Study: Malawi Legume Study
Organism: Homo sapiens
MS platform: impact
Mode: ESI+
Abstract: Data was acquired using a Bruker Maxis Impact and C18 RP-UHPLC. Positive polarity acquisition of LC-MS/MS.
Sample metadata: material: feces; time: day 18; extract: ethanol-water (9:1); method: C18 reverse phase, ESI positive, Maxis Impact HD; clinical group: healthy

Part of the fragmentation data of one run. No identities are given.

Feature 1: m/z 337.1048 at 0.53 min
134.9773,4
150.0663,4
156.9549,6
190.8768,4
191.0340,4
193.1121,4
245.0981,6
251.0184,4
276.9117,4
293.8820,11
315.8651,4
334.8510,7
335.1696,9
337.1044,100

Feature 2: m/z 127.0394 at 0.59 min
82.0367,3
82.0641,3
84.0439,3
84.9582,15
85.0492,3
102.9716,4
114.0190,3
127.0390,100

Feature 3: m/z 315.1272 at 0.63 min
93.0729,6
105.0353,14
106.0320,5
118.0816,8
149.0603,100
150.0630,17
158.9269,5
183.9687,5
199.1069,7
200.1501,5
228.1317,9
239.0300,7
269.9104,6
313.1974,5

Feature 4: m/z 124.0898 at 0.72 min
79.0536,4
83.0590,6
84.0529,6
84.9570,5
101.0058,5
117.9595,6
118.0389,5
124.0880,100

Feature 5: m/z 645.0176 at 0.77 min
207.0496,33
256.0556,33
272.9353,34
286.9965,37
305.9563,66
337.1059,41
338.0214,38
352.9500,37
377.4500,30
435.0198,29
463.7726,37
464.4475,32
499.9667,50
645.0137,100

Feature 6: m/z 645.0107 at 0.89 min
188.1470,33
228.9639,29
254.9099,38
393.9021,50
415.1306,42
443.8890,57
456.4874,29
494.4793,47
496.0012,35
519.3871,50
520.9542,43
522.9733,31
609.1318,33
645.0170,100

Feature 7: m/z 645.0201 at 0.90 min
182.9711,53
224.9516,56
409.9448,60
473.3367,58
473.9194,63
480.5845,100
482.9207,56
488.7887,65
489.4845,58
500.9586,74
514.8748,60
516.9832,65
532.2510,56
542.2133,65

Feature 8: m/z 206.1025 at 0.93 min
117.0597,9
118.0657,14
132.0773,9
142.0674,8
143.0091,6
143.0703,8
144.0800,21
145.0842,11
146.0610,65
159.0937,13
170.0605,15
186.9574,11
188.0712,100
189.0777,33

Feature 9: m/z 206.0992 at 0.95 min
115.0572,6
118.0647,16
132.0830,12
142.0683,7
144.0808,16
146.0603,39
159.0903,17
160.0725,4
170.0626,5
177.0205,4
188.0360,4
188.0717,100
189.0753,16
203.0959,4

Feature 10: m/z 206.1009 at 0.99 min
118.0620,5
144.0824,12
146.0593,25
159.0924,8
170.0567,7
188.0715,100
189.0757,9
190.0762,4
206.1030,4

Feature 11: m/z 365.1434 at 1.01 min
144.0811,7
175.0302,8
195.1008,9
202.1356,8
203.0234,8
227.1288,7
249.1210,8
283.0339,7
287.1084,9
309.1454,7
312.1040,12
320.9683,8
357.2362,6
365.1387,100

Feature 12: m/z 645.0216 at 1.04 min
187.0832,65
289.9229,76
303.1876,76
386.2139,68
416.2653,79
453.9194,76
465.0099,100
480.9384,74
507.9709,76
518.2958,82
533.7716,71
540.1577,82
561.0148,100
572.7368,74

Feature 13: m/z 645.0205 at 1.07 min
219.0192,60
297.8330,52
368.8685,46
396.9160,67
408.9473,44
421.2978,54
425.8524,44
456.8369,48
469.4855,63
494.9178,46
511.9799,81
561.0133,48
570.9888,46
645.0186,100

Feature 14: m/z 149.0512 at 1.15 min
84.9577,26
98.9901,22
105.0336,100
108.0768,17
110.0064,24
123.0736,27
127.9579,17
129.9733,18
130.0085,90
130.0524,45
131.0537,28

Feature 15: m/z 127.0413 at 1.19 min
80.0506,4
84.9591,48
99.0035,3
99.0440,3
102.9705,13
108.0467,4
109.0289,6
120.0235,2
120.9806,5
127.0389,100

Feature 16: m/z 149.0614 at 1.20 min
81.0320,6
88.0174,6
105.0317,23
122.0211,9
132.1023,7
137.9990,8
138.0243,7
138.1198,10
149.0587,100

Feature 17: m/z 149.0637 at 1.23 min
84.9587,22
97.9895,24
99.0026,41
105.0320,100
106.0360,23
114.0955,26
116.0030,14
121.0306,35
127.0003,22
130.0462,17
132.0980,20

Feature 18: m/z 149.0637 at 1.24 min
89.0601,50
97.9898,40
103.0498,52
105.0332,100
116.0013,69
121.9721,62
135.0314,58
146.0350,44

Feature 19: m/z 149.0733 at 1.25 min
88.0120,100
105.0028,36
105.0445,42
120.9791,50
130.0859,50
131.9707,52
131.9957,38
145.0083,36

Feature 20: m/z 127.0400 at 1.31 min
83.0829,6
84.9597,27
102.9704,5
106.0843,6
120.9840,6
127.0397,100

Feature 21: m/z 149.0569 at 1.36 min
84.9561,56
97.9927,53
99.0443,58
105.0319,100
120.0163,49
132.0009,71
132.0996,53
132.9777,67
144.0367,87

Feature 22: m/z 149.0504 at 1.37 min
80.9938,25
84.0344,33
95.0483,44
105.0317,100
106.0249,28
125.0302,25
130.0110,35
130.0486,33
132.0076,70
132.1013,31

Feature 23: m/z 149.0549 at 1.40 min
98.0197,33
98.9763,30
102.9701,45
104.0458,24
105.0333,100
110.9751,30
123.9679,21
124.9999,30
126.0366,26
130.0864,27
131.9846,20
143.0039,20

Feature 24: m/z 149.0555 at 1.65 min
84.0443,49
89.0104,39
92.0320,29
92.0508,27
97.9922,36
102.0445,48
105.0298,100
108.0487,44
122.0205,48
130.0855,27
138.0457,30
147.0374,50

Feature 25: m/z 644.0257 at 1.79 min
147.0426,7
223.0877,8
300.0195,10
303.2075,7
442.7874,8
450.2571,7
465.8257,7
476.1060,7
476.5049,7
483.1081,7
527.0660,11
545.8666,10
585.1115,8
644.0196,100

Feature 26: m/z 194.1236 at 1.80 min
89.0624,71
107.0479,58
112.0442,61
134.9338,66
135.0376,58
136.0476,100
138.0379,68
163.0247,45
170.0097,74
171.0113,79

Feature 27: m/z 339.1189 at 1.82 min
170.9592,3
172.0024,4
177.0204,2
237.0344,3
247.0124,2
267.9679,3
275.0643,3
306.1173,3
309.9906,3
320.9242,2
336.2422,2
337.0396,4
337.1051,100
337.2618,3

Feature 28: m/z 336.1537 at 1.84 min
128.1089,29
146.0602,25
163.1588,31
200.9815,19
211.1033,23
218.0484,18
220.9733,19
259.1364,30
287.0018,26
288.9359,22
299.0352,25
310.9156,25
334.1230,23
336.1507,100

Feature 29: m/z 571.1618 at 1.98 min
161.0049,9
185.0461,8
250.9419,11
282.9790,10
297.9137,9
298.9400,12
304.9062,8
325.0791,10
435.2555,8
457.9796,8
470.9243,10
472.0717,9
552.2229,9
571.1609,100

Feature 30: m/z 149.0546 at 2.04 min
88.9542,64
105.0332,97
147.1181,100

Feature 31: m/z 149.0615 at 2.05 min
84.9415,4
90.8980,3
99.0080,4
99.0429,3
102.9686,4
105.0332,18
121.0593,5
122.0189,3
130.0136,6
132.0027,6
133.0489,4
135.0155,3
146.0305,3
149.0604,100

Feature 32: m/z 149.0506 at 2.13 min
77.0380,34
105.0248,100
106.0403,45
132.9546,34
135.0485,45

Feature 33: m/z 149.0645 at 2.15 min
77.0362,48
87.1022,50
89.0567,65
98.9750,53
105.0322,65
107.0859,100
108.9515,63
121.0367,40
130.0898,55
132.0037,55
145.0108,53

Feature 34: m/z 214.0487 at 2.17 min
84.9593,12
87.0432,5
131.0787,7
137.0324,7
145.0543,8
155.9586,7
160.0146,9
167.0672,5
183.0192,5
192.9425,5
199.0762,8
206.0066,6
214.0496,100

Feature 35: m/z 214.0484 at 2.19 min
84.9659,6
105.0284,7
116.9612,10
143.9962,23
151.0362,7
152.0157,7
157.0205,7
177.1266,5
185.9283,7
205.9987,9
214.0485,100

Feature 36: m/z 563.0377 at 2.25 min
140.0668,6
156.0085,9
231.9935,6
260.9111,5
268.3367,6
271.0343,11
284.1635,5
293.0136,100
294.0143,29
295.0151,9
344.0288,6
363.0106,14
376.0048,6
490.3205,6

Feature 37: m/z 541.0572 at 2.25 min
92.0494,8
108.0429,13
137.0326,9
156.0105,81
157.0124,7
207.9213,7
267.1202,7
271.0309,100
271.2667,7
272.0356,11
273.0340,7
345.0052,9
353.9259,7
462.0277,9

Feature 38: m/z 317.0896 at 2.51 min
83.0517,5
105.0367,15
149.0595,100
150.0650,22
176.9843,5
185.1223,6
189.0121,6
243.0322,5
297.1153,6
299.0186,5
300.0368,6
304.0936,8
304.9912,5
315.0742,6

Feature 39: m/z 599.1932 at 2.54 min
113.0599,8
274.1455,8
285.0206,7
328.9832,11
337.0015,8
338.9774,7
368.9860,7
385.0557,8
439.0985,8
459.0054,9
513.9797,9
537.1978,10
573.7932,9
599.1951,100

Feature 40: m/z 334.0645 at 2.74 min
87.1031,10
113.0055,13
149.0631,100
150.0638,24
161.0608,9
162.0502,14
164.0689,10
204.0858,9
264.9713,9
270.9119,10
274.9286,13
315.0339,9
317.1920,9
331.1619,11

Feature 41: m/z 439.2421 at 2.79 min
146.1679,6
147.0444,100
148.0495,11
172.1435,6
204.1026,68
205.0955,6
221.1274,9
256.0628,10
274.1918,14
275.1783,32
292.2012,60
293.2084,14
317.1994,6
439.2393,28

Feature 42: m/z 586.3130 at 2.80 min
119.0496,9
147.0445,12
164.1113,7
165.1105,16
205.1316,8
206.1187,9
277.1930,11
386.2490,8
507.5467,7
532.2822,27
534.2857,13
537.8893,7
568.2900,8
586.3141,100

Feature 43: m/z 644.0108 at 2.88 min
130.0710,9
163.0385,9
326.0601,9
329.1512,9
337.1141,9
370.9015,9
381.1906,11
448.5002,9
473.8275,9
481.0383,11
486.5523,10
501.0324,11
553.6270,10
644.0142,100

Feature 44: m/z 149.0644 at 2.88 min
77.0376,6
88.9531,7
105.0302,10
117.0572,7
127.0165,6
130.0076,4
130.0655,6
149.0605,100

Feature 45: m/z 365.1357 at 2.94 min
84.0471,7
117.0748,7
145.0156,11
191.0255,13
214.9779,8
245.0726,7
330.0275,9
337.2150,8
344.2139,7
345.1469,8
347.0427,7
351.1812,8
354.1586,8
365.1395,100

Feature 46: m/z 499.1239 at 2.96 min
144.0639,9
159.0795,12
163.0378,100
164.0468,15
193.1263,9
201.0051,12
232.9524,9
306.0267,9
319.0752,17
326.0619,12
355.0700,9
356.0348,9
447.4600,13
499.1287,57

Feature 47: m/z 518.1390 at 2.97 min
135.0417,8
145.0294,3
163.0397,100
164.0423,14
262.0787,3
321.0342,3
392.1655,2
438.9731,2
499.1218,16

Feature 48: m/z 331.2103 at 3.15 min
149.0623,36
160.0803,4
163.0417,12
164.0465,5
200.9792,4
215.1486,5
248.2247,4
265.2486,4
283.2113,5
290.0725,5
300.0941,4
310.1714,4
329.1925,6
331.2094,100

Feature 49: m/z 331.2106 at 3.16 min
114.9737,3
149.0595,25
150.0669,3
163.0426,2
166.0854,4
217.1159,2
253.1600,2
263.7470,3
264.9484,3
280.0660,2
292.1370,3
303.9814,3
329.1990,7
331.2108,100

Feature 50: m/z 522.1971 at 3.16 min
97.0280,69
124.0423,23
131.0851,14
135.0436,14
163.0398,26
164.0420,12
220.0586,33
221.0710,21
256.0667,16
364.1195,12
400.1230,100
401.1280,32
431.6620,12
522.2029,38

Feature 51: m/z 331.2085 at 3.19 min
108.0452,3
133.8533,3
149.0620,40
174.0936,2
178.0004,3
215.0214,3
240.0732,3
243.0320,2
285.1554,2
302.9095,3
308.1141,2
329.1003,4
329.1941,10
331.2117,100

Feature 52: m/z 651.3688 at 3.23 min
122.0658,8
151.0679,7
212.1317,10
285.1504,7
337.1072,100
338.1044,8
359.2814,7
369.1807,12
376.8851,7
387.1946,11
400.6748,8
421.0471,10
597.3279,8
633.3464,9

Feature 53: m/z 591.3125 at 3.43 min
189.0143,13
322.9704,10
343.1646,100
344.1695,26
345.0851,10
345.1711,10
391.0864,11
392.1723,10
407.0597,16
418.1045,11
463.0978,11
466.2502,11
548.1328,10
574.1989,12

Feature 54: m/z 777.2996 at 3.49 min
215.0897,12
255.1044,9
344.0245,9
356.4118,11
381.2496,10
409.1745,12
463.1846,100
464.0764,9
464.1935,12
499.7161,12
502.2314,10
525.0616,10
620.8997,12
699.4125,10

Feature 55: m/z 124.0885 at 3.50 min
80.0439,6
84.0439,9
84.9585,7
113.9612,12
124.0861,100

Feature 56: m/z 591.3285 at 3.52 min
139.0207,10
164.0701,17
210.1077,8
224.9974,9
237.1423,8
242.1358,12
269.1245,10
291.0514,9
343.1666,100
344.1729,52
467.2368,13
478.7841,8
519.5991,8
589.3018,13

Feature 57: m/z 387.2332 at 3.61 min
129.1032,11
188.0808,9
230.9242,10
257.0783,9
295.1725,9
296.9680,10
298.0145,11
299.1270,9
329.0060,11
334.1255,11
343.0412,14
353.1609,10
368.2769,9
387.2338,100

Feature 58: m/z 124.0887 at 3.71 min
97.0260,3
112.0176,7
113.9649,4
124.0866,100

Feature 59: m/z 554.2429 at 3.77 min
120.9831,5
162.9960,6
216.0312,5
325.9866,5
337.1155,10
365.0464,6
376.2518,5
422.1906,6
466.4139,6
500.2151,14
505.6512,5
518.2288,11
536.2475,17
554.2487,100

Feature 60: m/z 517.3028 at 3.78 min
126.0221,17
159.1177,8
199.1516,5
208.0652,6
211.1441,4
227.1448,8
337.2551,23
338.2516,7
462.2678,100
463.2744,24
480.2790,37
481.2764,14
482.2871,6
498.2954,14

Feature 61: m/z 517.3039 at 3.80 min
119.0843,8
126.0207,13
199.1445,14
211.1462,7
227.1479,14
227.1769,8
319.2396,9
337.2551,32
338.2594,12
462.2692,100
463.2709,27
464.2754,9
480.2811,34
498.2921,19

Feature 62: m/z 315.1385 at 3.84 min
105.0360,18
136.0741,6
137.0923,9
143.0730,7
149.0608,100
150.0653,13
161.1125,5
175.0690,7
214.9701,6
225.1210,6
233.1231,7
269.1218,8
270.1180,8
281.1251,6

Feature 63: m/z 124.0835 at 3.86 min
83.0587,100
84.9561,55
116.9969,59

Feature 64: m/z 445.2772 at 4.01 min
85.0641,11
118.0656,12
158.0240,12
192.9608,10
205.0404,13
303.1259,12
309.1289,9
310.2103,9
356.8915,9
365.1648,11
411.7190,9
421.0279,11
430.1686,15
445.2803,100

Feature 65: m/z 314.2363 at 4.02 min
85.0279,22
105.0336,25
133.9617,9
149.0604,100
153.1311,8
201.0108,8
228.1271,8
247.9286,9
248.0831,9
255.1623,14
261.1089,11
291.0130,10
312.2149,10
314.2338,91

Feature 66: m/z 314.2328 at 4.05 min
85.0279,25
131.0758,6
144.1062,6
149.0615,100
150.0648,8
213.2589,7
248.9066,7
254.1471,7
255.1562,8
283.9651,7
285.1329,6
294.1903,6
312.2160,10
314.2361,95

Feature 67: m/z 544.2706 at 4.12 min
133.1035,5
149.1253,4
405.2151,4
413.3083,4
502.1116,4
526.2538,8
527.2545,4
537.0601,4
540.7540,4
541.2438,4
542.0886,4
542.2543,9
542.3496,5
544.2707,100

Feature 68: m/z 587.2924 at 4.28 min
331.1697,10
333.1883,7
343.1658,100
344.1721,29
346.1953,12
404.1961,9
419.2234,7
462.2061,8
463.2208,19
464.2169,15
465.2289,13
467.2366,7
585.2703,8
587.2887,33

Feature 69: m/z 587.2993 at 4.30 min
211.1257,8
301.1532,8
331.1652,8
343.1674,100
344.1774,17
347.1967,7
404.1950,7
462.2119,13
463.2062,12
464.2231,13
465.2304,12
466.2310,12
585.2784,16
587.2908,47

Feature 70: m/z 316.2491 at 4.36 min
98.0008,5
105.0314,11
140.0196,6
149.0596,100
149.8267,5
150.0619,14
242.9785,5
255.1652,9
257.1790,13
277.0872,5
283.0808,6
290.1659,6
301.1346,6
316.2517,72

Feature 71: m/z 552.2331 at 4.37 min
345.1769,8
395.2258,22
396.2263,12
413.2381,35
414.2349,10
431.2469,29
432.2520,9
493.1928,24
495.2103,9
511.1979,14
512.2064,14
529.2177,100
530.2177,24
531.2237,7

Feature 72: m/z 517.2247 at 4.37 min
104.0531,10
117.0834,13
133.0321,10
142.9400,100
168.9961,9
207.1107,9
209.1053,10
287.0332,11
290.0358,12
414.2288,9
485.3314,30
515.2191,9
515.3922,14
517.2308,47

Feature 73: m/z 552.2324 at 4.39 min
136.9221,8
201.1685,7
395.2295,37
413.2376,78
414.2489,16
431.2483,31
439.0622,7
493.2015,16
511.2041,51
512.2111,23
529.2187,100
530.2201,34
531.2130,9
532.3827,8

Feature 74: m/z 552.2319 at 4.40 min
395.2268,20
396.2367,7
397.2706,6
413.2381,32
414.2403,7
431.2533,18
493.1964,17
511.2022,27
512.2139,7
529.2184,100
530.2154,16
531.2145,12
547.2396,6
552.2343,5

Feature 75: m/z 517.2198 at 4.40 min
142.9396,100
155.0033,8
160.9492,11
162.0638,10
201.0808,10
258.2006,8
296.9435,9
435.1878,9
464.5361,12
474.9944,9
494.2028,10
497.2051,10
515.4308,9
517.2170,22

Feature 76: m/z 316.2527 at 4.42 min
85.0277,27
103.0750,6
105.0370,9
149.0087,6
149.0621,100
150.0163,7
154.9463,8
168.0964,8
197.1323,6
255.1145,7
257.1964,8
311.0944,6
314.2006,6
316.2482,96

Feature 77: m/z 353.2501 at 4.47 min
95.0620,10
107.0855,13
112.9922,10
131.0889,10
143.0832,15
147.1252,15
157.0975,11
183.1173,11
197.1363,18
235.9461,11
249.1793,14
253.2051,11
296.0681,13
353.2511,100

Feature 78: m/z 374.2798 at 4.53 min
145.1023,7
159.1192,6
199.1504,6
213.1662,7
227.1819,4
239.1820,11
245.1552,8
247.1718,5
254.2056,7
273.1882,4
337.2547,5
355.2660,100
356.2684,31
374.2786,11

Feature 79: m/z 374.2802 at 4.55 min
145.1022,7
159.1187,7
185.1337,5
199.1492,6
213.1656,7
227.1812,5
239.1817,10
245.1552,8
254.2054,7
273.1873,5
337.2552,7
355.2662,100
356.2693,31
374.2801,10

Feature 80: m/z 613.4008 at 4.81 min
127.1151,16
141.0235,9
149.1346,10
159.0293,12
161.1335,9
189.0791,11
201.1667,8
255.2082,17
365.3284,28
383.3343,100
384.3369,27
401.3379,23
559.3589,8
577.3864,17

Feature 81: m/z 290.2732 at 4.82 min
90.9797,8
99.0445,8
133.9699,6
166.0896,7
229.0437,9
241.2219,5
242.2536,35
243.2580,5
253.1163,8
266.0531,8
275.2046,8
287.3128,6
287.9831,5
290.2715,100

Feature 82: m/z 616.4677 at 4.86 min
117.0927,76
175.1371,52
233.1797,55
245.9425,66
246.9222,52
247.9386,68
285.9501,50
329.9615,56
331.9592,89
383.3389,94
384.3355,62
540.0084,81
599.4351,66
616.4697,100

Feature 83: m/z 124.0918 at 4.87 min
84.9596,54
119.0202,100
119.9196,73

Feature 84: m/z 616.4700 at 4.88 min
117.0925,85
141.0193,44
243.9448,70
245.9424,51
247.9389,43
248.9122,44
290.9320,71
351.9664,72
393.9777,42
475.9913,42
540.0132,69
577.3585,48
599.4527,58
616.4616,100

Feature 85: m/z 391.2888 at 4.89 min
145.1034,10
159.1298,8
199.1476,17
213.1601,10
229.1693,8
305.1329,7
309.2645,7
319.2451,22
337.2543,61
355.2637,100
356.2680,20
357.2664,7
373.2755,59
374.2812,15

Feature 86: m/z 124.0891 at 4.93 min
79.0558,3
83.0576,4
124.0877,100

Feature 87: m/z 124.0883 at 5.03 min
83.0616,4
95.0506,6
108.0248,8
124.0883,100

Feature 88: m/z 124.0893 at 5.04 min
83.0606,4
124.0866,100

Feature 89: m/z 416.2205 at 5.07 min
78.0443,3
85.0266,3
107.0849,6
119.0446,3
119.0869,100
120.0917,12
135.0795,18
263.0689,3
274.9278,3
281.1126,3
281.1408,3
285.0607,3
374.0408,3
416.2145,6

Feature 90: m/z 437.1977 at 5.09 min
93.0725,6
157.1332,5
179.0009,5
203.1128,5
210.0861,5
211.7516,7
258.1102,5
337.2369,5
381.8485,6
398.2057,6
421.1760,4
424.0453,4
427.0043,6
437.1976,100

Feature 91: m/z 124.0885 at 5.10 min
84.0520,5
108.0687,3
124.0872,100
